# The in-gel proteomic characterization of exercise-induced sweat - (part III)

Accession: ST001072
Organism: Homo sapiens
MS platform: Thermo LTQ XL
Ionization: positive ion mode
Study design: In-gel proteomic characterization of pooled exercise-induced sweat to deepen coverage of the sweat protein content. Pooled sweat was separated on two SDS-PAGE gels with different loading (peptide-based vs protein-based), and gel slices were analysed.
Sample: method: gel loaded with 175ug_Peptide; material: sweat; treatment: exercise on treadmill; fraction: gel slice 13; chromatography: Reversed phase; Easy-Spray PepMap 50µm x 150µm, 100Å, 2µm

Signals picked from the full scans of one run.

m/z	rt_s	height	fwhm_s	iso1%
628.378	1512	2.4e4	61	-
806.420	1512	2.3e4	52	-
363.102	1512	2.1e4	113	-
722.101	1512	2.0e4	158	-
471.073	1512	1.9e4	113	-
677.091	1512	1.7e4	52	-
602.076	1512	1.6e4	226	-
684.124	1512	1.6e4	70	-
874.386	1512	1.6e4	26	-
443.072	1512	1.5e4	113	-
918.411	1512	1.5e4	70	-
743.441	1521	4.9e5	105	-
359.193	1521	5.8e4	96	-
802.431	1521	4.9e4	52	30
443.029	1521	4.7e4	35	-
842.549	1521	4.2e4	35	-
725.431	1521	4.2e4	43	28
842.470	1521	3.3e4	35	49
468.073	1521	3.2e4	132	-
745.448	1521	2.6e4	96	-
842.538	1521	2.2e4	61	-
654.393	1521	2.1e4	43	-
436.002	1521	1.5e4	165	-
901.163	1530	5.9e4	61	31
422.043	1530	1.8e4	166	-
513.083	1530	1.8e4	167	-
459.990	1538	2.4e4	149	-
856.526	1538	2.4e4	62	-
879.181	1538	2.3e4	61	-
475.982	1547	1.9e4	26	-
733.388	1556	2.9e5	44	37
513.314	1556	1.9e5	35	-
856.884	1556	1.5e5	35	167
1128.530	1556	6.5e4	26	-
814.407	1556	4.7e4	35	-
1142.176	1556	4.7e4	35	-
999.486	1556	4.3e4	35	-
647.268	1556	3.8e4	35	-
369.177	1556	3.6e4	62	-
690.129	1556	2.1e4	159	-
377.146	1556	2.1e4	44	-
449.054	1556	1.4e4	158	-
475.013	1565	1.8e5	142	9
744.445	1565	1.5e5	105	-
471.036	1565	8.7e4	158	15
444.025	1565	5.6e4	150	-
350.009	1565	3.5e4	158	-
511.067	1565	3.1e4	142	-
870.541	1565	2.9e4	36	28
788.362	1565	1.8e4	44	-
771.437	1565	1.6e4	36	-
536.308	1583	1.9e5	53	-
558.290	1583	1.5e5	62	-
453.031	1583	4.7e4	133	11
580.272	1583	3.6e4	89	-
441.062	1583	2.2e4	124	-
574.255	1583	1.9e4	62	-
490.978	1583	1.8e4	150	-
573.056	1600	3.9e4	89	-
595.038	1609	1.2e5	89	15
1139.163	1609	3.1e4	36	240
566.115	1609	1.6e4	53	-
588.097	1618	6.2e4	71	-
485.052	1627	4.9e4	160	-
377.064	1627	1.6e4	160	-
688.388	1663	4.4e4	36	-
401.240	1663	1.8e4	27	-
1126.159	1680	2.6e4	35	-
458.041	1725	7.9e4	112	12
850.362	1725	3.0e4	27	-
738.078	1725	1.9e4	55	27
561.019	1725	1.8e4	72	-
368.009	1725	1.7e4	188	-
409.036	1733	7.4e4	164	10
618.054	1733	2.3e4	169	-
584.066	1753	1.6e4	73	-
730.386	1798	6.7e4	30	76
485.272	1798	4.5e4	23	16
414.235	1798	4.4e4	25	-
390.235	1798	3.1e4	23	-
519.278	1798	2.3e4	23	-
1161.565	1798	2.1e4	22	49
876.432	1798	2.0e4	22	38
372.188	1798	1.8e4	24	-
706.107	1807	2.2e4	35	-
1046.918	1819	1.6e4	18	-
1238.470	1835	1.9e4	22	30
1032.393	1835	1.7e4	32	-
1238.670	1835	1.6e4	41	-
659.373	1842	3.5e4	34	-
1235.672	1851	1.8e5	34	-
1235.872	1851	1.6e5	34	-
704.091	1851	6.0e4	108	23
1030.228	1851	6.0e4	37	-
682.109	1851	1.7e4	108	-
1002.584	1860	1.6e5	28	-
1029.894	1860	7.4e4	34	-
1236.272	1860	7.1e4	49	-
876.432	1870	3.4e4	25	38
471.075	1870	1.6e4	117	24
747.389	1870	1.5e4	35	-
905.399	1870	1.5e4	25	110
1006.522	1915	2.9e4	25	55
545.015	1960	2.5e4	50	-
870.506	1966	2.2e4	24	44
677.355	1976	9.5e4	28	83
822.411	1976	4.9e4	28	47
480.220	1976	4.1e4	28	-
921.480	1976	2.9e4	26	-
579.289	1976	2.6e4	28	-
595.284	1976	2.2e4	26	-
352.162	1976	2.0e4	26	-
365.194	1976	1.8e4	28	-
741.437	1985	1.2e5	25	29
905.910	1994	1.8e4	48	74
913.907	2000	4.0e4	35	85
809.379	2000	2.8e4	35	26
1020.537	2020	4.0e4	26	52
390.145	2026	4.1e4	34	-
461.182	2026	2.3e4	34	-
1012.605	2062	2.4e4	44	60
921.488	2071	1.1e5	36	-
636.347	2071	1.1e5	36	-
390.188	2071	9.8e4	44	-
527.283	2071	2.4e4	44	-
480.256	2071	1.6e4	53	-
878.437	2080	1.6e6	45	41
779.369	2080	1.5e6	53	31
551.257	2080	5.8e5	45	-
437.214	2080	3.3e5	44	-
480.220	2080	1.2e5	53	-
1292.633	2080	4.7e4	45	35
579.288	2080	3.1e4	54	-
365.194	2080	2.7e4	53	-
543.241	2080	2.3e4	36	-
1129.526	2080	2.2e4	54	-
1155.498	2080	1.9e4	27	-
447.183	2080	1.6e4	36	-
677.398	2089	3.2e5	27	28
805.457	2089	2.0e5	27	37
530.329	2089	1.7e5	27	-
1105.565	2089	1.7e5	27	-
417.246	2089	1.7e5	27	-
1234.607	2089	1.1e5	27	56
1113.065	2089	8.9e4	27	104
934.500	2089	7.6e4	27	-
1048.543	2089	5.8e4	36	-
1088.538	2089	4.4e4	36	-
1031.940	2089	3.7e4	45	82
774.869	2089	1.9e4	62	-
749.358	2098	4.3e4	27	-
862.443	2098	2.3e4	54	-
885.400	2098	2.1e4	27	-
894.886	2098	1.5e4	27	-
897.912	2107	5.1e6	27	96
777.389	2107	2.8e6	27	40
890.474	2107	1.7e6	27	44
690.357	2107	1.1e6	27	32
1003.558	2107	8.8e5	27	52
447.256	2107	6.4e5	27	-
905.349	2107	5.5e5	27	35
792.265	2107	4.3e5	27	31
1018.434	2107	4.2e5	27	43
633.335	2107	3.8e5	27	-
764.271	2107	1.6e5	27	-
390.235	2107	1.5e5	36	-
1105.466	2107	1.3e5	27	-
877.355	2107	1.2e5	27	-
889.910	2107	1.1e5	27	-
890.905	2107	1.1e5	27	69
925.370	2107	3.8e4	27	-
1162.486	2107	3.7e4	45	54
989.005	2107	3.3e4	36	-
1393.679	2107	3.2e4	36	87
1139.537	2107	3.2e4	53	-
763.374	2107	3.2e4	27	-
359.156	2107	2.9e4	27	-
989.543	2107	1.7e4	27	-
545.015	2134	7.3e4	45	15
523.033	2134	2.0e4	54	-
994.509	2179	1.6e4	47	-
970.972	2189	1.8e5	29	116
1043.519	2189	3.3e4	29	103
1421.676	2189	2.2e4	38	-
1548.731	2189	1.8e4	29	81
848.904	2189	1.8e4	56	-
893.474	2189	1.8e4	29	-
1267.491	2198	2.5e4	28	-
1193.564	2217	1.0e5	48	63
805.927	2217	4.9e4	29	-
1175.553	2217	2.5e4	38	43
842.510	2227	1.5e5	28	36
955.594	2227	7.7e4	28	-
771.473	2227	5.8e4	28	-
1050.508	2227	4.3e4	28	126
907.453	2227	4.1e4	28	35
1084.656	2227	3.4e4	28	-
387.272	2227	2.7e4	48	-
1052.011	2227	1.5e4	28	-
961.967	2236	6.0e4	57	103
